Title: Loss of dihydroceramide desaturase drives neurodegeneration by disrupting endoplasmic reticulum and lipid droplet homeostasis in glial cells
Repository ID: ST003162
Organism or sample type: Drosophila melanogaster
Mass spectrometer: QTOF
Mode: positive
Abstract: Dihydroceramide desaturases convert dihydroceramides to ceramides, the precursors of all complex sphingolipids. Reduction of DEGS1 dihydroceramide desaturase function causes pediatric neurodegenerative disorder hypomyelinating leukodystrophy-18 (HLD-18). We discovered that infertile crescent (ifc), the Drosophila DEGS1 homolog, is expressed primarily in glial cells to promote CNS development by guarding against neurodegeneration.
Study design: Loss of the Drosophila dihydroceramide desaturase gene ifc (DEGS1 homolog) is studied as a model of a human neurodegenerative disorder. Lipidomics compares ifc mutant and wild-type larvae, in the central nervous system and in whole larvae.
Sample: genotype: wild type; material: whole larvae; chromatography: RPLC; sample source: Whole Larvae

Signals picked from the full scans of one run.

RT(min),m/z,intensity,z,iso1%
0.59,368.426,6.9e4,1,26
0.59,201.102,2.4e4,1,15
0.60,200.095,1.6e4,-,-
0.64,102.128,2.8e6,-,-
0.67,130.159,1.2e4,-,-
0.69,88.112,4.7e5,-,-
0.69,141.113,2.0e4,-,-
0.72,89.115,2.8e4,-,-
0.74,103.131,1.8e5,-,-
0.79,116.144,1.1e5,1,8
0.83,103.955,1.3e4,-,-
1.02,130.109,1.7e4,1,8
1.03,352.935,1.5e4,-,-
1.03,1260.737,1.3e4,-,-
1.03,1053.689,1.3e4,1,49
1.03,1260.373,1.2e4,-,-
1.03,1053.759,1.1e4,1,65
1.03,1053.545,1.1e4,-,-
1.04,1260.554,1.6e4,-,-
1.04,1260.644,1.6e4,-,-
1.04,1053.617,1.2e4,-,-
1.05,983.509,1.4e4,-,-
1.05,1260.463,1.4e4,-,-
1.06,198.953,1.2e4,-,-
1.08,1162.309,1.6e4,-,-
1.08,176.971,4.0e4,-,-
1.08,1162.183,1.8e4,-,-
1.09,1162.059,1.3e4,2,109
1.09,1328.352,1.3e4,-,-
1.09,1110.881,1.2e4,-,-
1.10,1328.208,1.3e4,-,-
1.10,1110.781,1.2e4,-,-
1.10,1162.684,1.1e4,-,-
1.11,1118.158,1.2e4,-,-
1.12,1182.906,1.4e4,-,-
1.12,1183.051,1.3e4,-,-
1.13,1182.762,1.5e4,-,-
1.16,1098.433,1.1e4,1,32
1.17,1210.779,3.8e4,1,12
1.17,1214.774,1.4e4,1,38
1.17,1215.375,1.3e4,-,-
1.18,1210.577,4.2e4,1,18
1.18,1210.377,3.4e4,1,34
1.18,1210.176,1.9e4,1,111
1.18,1214.975,1.8e4,-,-
1.18,1215.175,1.7e4,-,-
1.18,1516.974,1.1e4,2,123
1.18,1210.979,3.0e4,-,-
1.20,1253.037,1.5e4,-,-
1.21,1252.837,1.7e4,1,20
1.21,1253.238,1.3e4,-,-
1.21,1252.637,1.3e4,1,45
1.22,1044.032,1.3e4,3,124
1.25,912.419,1.2e4,2,90
1.26,646.311,2.2e4,3,97
1.27,968.960,7.4e4,2,99
1.28,608.089,4.6e4,1,20
1.28,768.122,1.7e4,1,27
1.28,204.087,1.7e4,-,-
1.29,464.082,3.9e4,1,18
1.29,485.358,2.0e4,1,31
1.29,384.773,1.7e4,2,39
1.29,869.129,1.4e4,1,31
1.30,664.117,1.5e5,1,24
1.31,159.161,3.0e4,1,10
1.31,489.115,2.7e4,1,18
1.31,428.037,2.5e4,1,12
1.31,332.563,1.6e4,2,29
1.31,369.250,1.2e4,1,25
1.31,542.068,1.2e4,1,21
1.32,262.048,7.6e5,1,10
1.32,348.071,3.0e5,1,12
1.32,216.043,2.3e5,1,8
1.32,309.166,9.4e4,1,13
1.32,523.088,8.4e4,1,20
1.32,522.078,5.0e4,-,-
1.32,136.063,4.1e4,-,-
1.32,246.181,3.3e4,1,15
1.32,199.016,3.1e4,1,12
1.32,375.225,3.0e4,1,21
1.32,245.021,2.1e4,1,12
1.32,335.074,2.0e4,1,13
1.32,291.131,1.6e4,-,-
1.32,118.065,1.2e4,-,-
1.32,1124.026,1.1e4,2,123
1.33,308.092,9.0e4,1,11
1.33,189.160,7.4e4,1,11
1.33,266.160,4.9e4,1,14
1.33,98.984,4.5e4,-,-
1.33,260.197,3.0e4,1,15
1.33,127.039,1.7e4,-,-
1.33,243.027,1.6e4,-,-
1.33,219.134,1.5e4,-,-
1.33,276.156,1.3e4,-,-
1.33,225.016,1.3e4,-,-
1.33,434.062,1.3e4,-,-
1.33,291.154,1.2e4,-,-
1.33,184.074,9.1e5,1,5
1.33,175.143,5.6e5,1,7
1.33,258.111,1.4e5,1,9
1.33,84.081,9.2e4,1,6
1.33,123.056,9.1e4,1,7
1.33,217.130,6.6e4,-,-
1.33,130.091,6.5e4,1,8
1.33,161.129,5.0e4,-,-
1.33,203.149,4.0e4,-,-
1.33,125.000,3.5e4,-,-
1.33,283.019,3.4e4,-,-
1.33,147.113,3.3e4,1,5
1.33,130.121,1.7e4,-,-
1.33,170.093,1.6e4,-,-
1.33,604.164,1.3e4,1,29
1.34,175.120,1.3e6,1,7
1.34,284.030,9.7e4,1,10
1.34,188.176,5.0e4,-,-
1.34,358.186,4.5e4,1,15
1.34,255.098,4.3e4,1,16
1.34,527.158,2.6e4,1,22
1.34,158.093,2.0e4,-,-
1.34,103.039,1.3e4,-,-
1.34,330.073,1.3e4,-,-
1.35,162.113,4.6e5,1,7
1.35,548.172,4.4e4,1,20
1.35,280.093,3.2e4,1,10
1.35,306.012,3.1e4,1,12
1.35,360.150,2.9e4,-,-
1.35,122.071,2.3e4,-,-
1.35,146.982,2.0e4,-,-
1.35,265.112,2.0e4,-,-
1.35,238.045,1.5e4,-,-
1.36,206.056,1.8e5,1,6
1.36,197.101,4.2e4,1,11
1.36,228.038,1.9e4,1,6
1.36,433.093,1.5e4,1,18
1.36,219.083,1.4e4,-,-
1.37,104.107,2.5e6,1,5
1.37,365.106,6.8e5,1,12
1.37,423.064,3.3e4,1,14
1.37,146.117,2.0e4,-,-
1.37,164.930,1.5e4,-,-
1.37,80.947,1.2e4,-,-
1.38,204.123,1.9e5,1,11
1.38,169.058,2.7e4,-,-
1.38,85.028,2.7e4,1,6
1.38,191.040,2.3e4,-,-
1.39,130.049,5.2e4,-,-
1.39,147.076,1.6e4,-,-
1.40,222.029,4.5e4,-,-
1.40,439.037,1.7e4,1,14
1.41,381.079,1.0e5,1,13
1.41,84.044,3.7e4,-,-
1.42,226.044,3.1e4,1,11
1.42,291.069,2.5e4,1,13
1.42,160.033,1.8e4,1,6
1.42,242.018,1.7e4,1,11
1.43,218.138,2.0e4,-,-
1.44,136.075,7.8e4,1,10
1.44,307.043,7.4e4,1,11
1.45,182.080,1.0e5,1,10
1.45,165.054,7.3e4,1,11
1.45,123.046,3.2e4,-,-
1.45,241.154,3.2e4,1,16
1.45,119.048,1.6e4,-,-
1.45,380.130,1.5e4,-,-
1.46,116.070,5.9e5,1,6
1.46,396.105,2.9e4,1,17
1.46,137.045,2.6e4,1,15
1.46,118.085,1.5e4,1,10
1.47,77.038,1.1e4,1,12
1.47,86.096,1.9e5,1,5
1.47,132.101,8.1e4,1,9
1.47,188.070,2.2e4,1,16
1.47,389.110,1.4e4,1,22
1.48,120.080,1.4e5,1,10
1.48,166.086,6.8e4,1,10
1.48,103.053,2.5e4,-,-
1.48,321.131,1.5e4,1,15
1.49,277.105,2.6e4,1,12
1.49,261.129,1.3e4,-,-
1.50,242.099,3.5e4,1,11
1.50,220.118,3.1e4,1,12
1.50,217.104,2.9e4,1,13
1.50,233.078,2.7e4,1,15
1.50,258.073,2.2e4,1,13
1.50,195.122,2.1e4,-,-
1.51,91.053,2.3e4,-,-
1.52,196.096,8.9e4,-,-
1.52,123.052,2.4e4,-,-
1.52,154.085,1.5e4,1,11
1.52,146.026,1.5e4,-,-
1.52,188.175,4.8e4,-,-
1.52,178.058,2.5e4,-,-
1.53,156.076,2.8e5,1,7
1.53,83.059,2.0e4,-,-
1.54,110.070,2.1e5,1,7
1.58,137.058,6.1e4,1,12
1.58,234.052,1.1e4,-,-
1.60,317.092,3.8e4,1,14
1.60,301.118,2.7e4,1,14
1.62,117.090,1.5e4,-,-
1.63,215.125,1.6e5,1,10
1.64,231.098,7.1e4,-,-
1.64,193.142,4.9e4,1,12
1.65,150.112,3.6e4,1,8
1.65,59.048,2.0e4,1,5
1.65,114.091,1.5e4,-,-
1.67,298.187,1.9e4,1,19
1.72,273.168,3.8e4,1,17
1.72,251.185,1.9e4,1,16
1.72,289.142,1.2e4,1,16
1.76,314.233,2.2e4,1,16
1.79,309.227,1.8e4,1,19
1.79,331.209,1.5e4,1,19
1.85,269.136,3.9e4,1,12
1.85,247.154,3.7e4,1,17
1.85,285.110,1.6e4,1,14
1.86,113.060,4.2e4,1,6
1.88,316.248,3.3e4,1,21
1.88,384.296,1.2e4,1,22
1.93,360.275,4.3e4,1,22
1.94,329.137,1.1e4,1,16
2.00,336.228,1.4e5,1,20
2.01,224.201,8.1e4,1,19
2.01,242.212,1.6e4,1,20
2.05,342.263,3.2e4,1,22
2.06,387.180,2.9e5,1,23
2.06,404.207,2.7e5,1,22
2.06,425.136,1.5e5,1,22
2.06,488.301,1.4e5,1,29
2.06,474.285,8.2e4,1,44
2.06,431.217,6.9e4,1,24
2.06,445.233,3.8e4,-,-
2.06,460.269,3.5e4,1,29
2.06,105.069,3.4e4,1,11
2.06,267.123,2.5e4,1,20
2.06,502.243,2.4e4,1,33
2.06,121.063,2.2e4,1,8
2.06,409.162,1.7e4,1,27
2.06,446.246,1.6e4,1,25
2.12,244.227,3.3e4,1,17
2.12,226.216,3.1e4,1,16
2.19,386.290,3.1e4,1,24
2.20,362.244,9.6e4,1,22
2.23,350.244,5.4e4,1,21
2.24,338.244,5.3e4,1,22
2.25,238.217,1.4e4,-,-
2.26,246.243,1.8e4,1,14
2.26,583.255,1.5e4,1,33
2.30,323.147,3.0e4,1,17
2.31,113.060,1.2e5,1,6
2.31,318.192,1.1e5,1,16
2.31,301.165,3.3e4,1,20
2.31,339.121,1.4e4,1,16
2.34,84.044,1.4e4,-,-
2.35,344.280,1.6e5,1,20
2.36,432.238,4.0e4,1,29
2.36,516.332,3.2e4,1,36
2.36,130.050,1.9e4,-,-
2.36,453.167,1.4e4,1,30
2.37,415.212,4.4e4,1,26
2.37,502.316,2.0e4,1,34
2.40,343.296,2.9e4,-,-
2.45,352.260,4.0e4,1,23
2.45,388.306,1.2e5,1,23
2.54,358.295,1.4e4,1,23
2.57,386.242,4.0e4,1,21
2.58,364.261,5.4e6,1,22
2.58,727.512,1.9e4,1,45
2.58,402.216,1.9e4,-,-
2.59,219.188,3.9e5,1,13
2.59,320.308,1.0e5,1,21
2.59,306.292,4.7e4,1,20
2.59,582.440,3.8e4,1,37
2.59,750.446,2.3e4,1,41
2.59,316.212,6.6e4,1,19
2.60,252.232,1.6e4,1,22
2.66,370.296,1.7e5,1,21
2.69,414.322,4.4e4,1,27
2.69,304.300,7.1e4,1,23
2.72,358.296,3.2e4,1,22
2.73,175.119,2.1e4,1,9
2.76,390.275,2.3e4,1,26
2.82,466.293,1.7e4,1,27
2.94,378.275,8.2e4,1,25
2.97,176.971,2.4e4,-,-
2.98,354.285,3.7e4,1,24
3.02,380.183,1.3e4,1,25
3.03,342.228,1.4e5,1,17
3.03,366.275,7.1e4,1,25
3.03,364.210,2.4e4,1,23
3.05,330.228,3.7e4,1,18
3.06,496.348,1.6e4,1,29
3.07,356.244,3.3e5,1,21
3.07,378.226,1.6e5,1,21
3.07,394.199,8.1e4,1,21
3.07,733.461,5.4e4,1,42
3.07,400.281,3.6e4,1,26
3.07,148.061,1.3e4,1,10
3.07,414.297,1.3e4,-,-
3.08,274.274,2.5e4,1,19
3.08,471.307,1.8e4,1,28
3.08,443.348,1.3e4,1,29
3.08,457.364,3.9e4,1,29
3.12,668.422,2.3e4,1,34
3.13,313.322,1.2e4,1,25
3.18,479.333,6.6e4,1,27
3.18,493.350,3.1e4,-,-
3.19,457.364,5.1e4,-,-
3.19,508.385,3.0e4,1,33
3.19,468.309,1.4e4,1,28
3.19,494.361,1.3e4,1,24
3.20,452.323,6.6e6,1,24
3.20,457.279,3.5e5,1,22
3.20,435.296,3.3e5,1,22
3.20,536.417,2.2e5,1,28
3.20,473.252,1.9e5,1,23
3.20,522.401,1.7e5,1,28
3.20,317.196,1.4e5,1,17
3.20,163.133,5.0e4,1,9
3.20,111.044,1.8e4,1,10
3.20,173.081,1.2e4,1,12
3.21,155.071,6.6e4,-,-
3.21,273.170,4.8e4,1,16
3.21,217.108,4.8e4,1,10
3.21,145.123,4.6e4,1,10
3.21,255.159,4.1e4,1,17
3.21,89.060,3.2e4,1,5
3.21,157.086,3.1e4,1,9
3.22,148.061,3.6e4,1,7
3.22,84.045,3.5e4,1,7
3.22,130.050,2.8e4,1,7
3.22,429.368,1.8e4,1,27
3.23,356.244,1.6e6,1,21
3.23,378.226,4.3e5,1,22
3.23,733.462,3.3e5,1,40
3.23,394.200,1.5e5,1,19
3.23,102.055,1.4e4,1,7
3.23,711.479,1.4e4,1,42
3.23,337.274,1.4e4,1,25
3.23,597.304,1.3e4,1,35
3.24,372.312,9.0e5,1,21
3.26,400.281,3.1e4,1,26
3.26,471.307,1.6e4,1,27
3.26,537.380,1.2e4,2,58
3.27,458.367,1.3e4,1,21
3.30,515.367,1.3e4,2,57
3.33,329.317,2.0e4,1,20
3.34,371.327,2.8e4,-,-
3.35,392.291,3.8e4,1,24
3.35,110.071,1.3e4,1,11
3.36,408.296,1.8e4,1,27
3.37,175.119,1.2e4,-,-
3.38,471.341,1.5e4,2,42
3.42,416.337,4.7e4,1,25
3.42,449.328,1.2e4,2,58
3.43,880.620,1.2e4,1,46
3.44,380.291,4.8e4,1,24
3.46,468.309,2.4e5,1,23
3.49,836.593,1.5e4,1,48
3.51,494.325,1.3e5,1,25
3.54,398.328,4.8e5,1,25
3.54,792.568,2.2e4,1,42
3.59,748.542,3.2e4,1,40
3.60,796.542,1.8e4,1,42
3.64,426.262,1.7e4,1,21
3.66,704.515,3.9e4,1,36
3.66,752.515,3.6e4,1,39
3.69,344.244,1.4e5,1,19
3.69,366.225,3.2e4,1,20
3.69,382.199,1.5e4,1,23
3.72,708.490,6.4e4,1,40
3.72,660.489,4.3e4,1,34
3.78,616.463,3.9e4,1,32
3.79,494.326,4.6e5,1,27
3.79,664.464,1.1e5,1,38
3.85,572.437,3.3e4,1,33
3.86,620.438,1.6e5,1,33
3.86,332.331,2.9e4,1,26
3.86,442.353,2.0e4,1,30
3.92,576.411,2.0e5,1,30
3.92,528.411,2.7e4,1,31
3.94,386.327,1.3e4,1,28
3.95,396.215,3.2e4,1,24
3.95,402.296,1.6e4,1,28
3.96,358.260,1.9e5,1,20
3.96,520.340,1.1e5,1,27
3.96,380.241,8.8e4,1,19
3.96,459.380,3.4e4,1,26
3.96,737.492,1.5e4,1,45
3.98,149.024,1.3e4,1,10
3.99,424.343,1.5e5,1,25
4.00,452.278,3.6e4,1,23
4.00,484.385,2.1e4,1,30
4.01,532.385,2.2e5,1,28
4.08,488.359,1.9e5,1,27
4.08,141.113,1.9e4,-,-
4.08,440.358,1.8e4,1,22
4.16,444.333,1.7e5,1,25
4.16,449.287,1.6e4,1,27
4.16,427.306,1.4e4,1,27
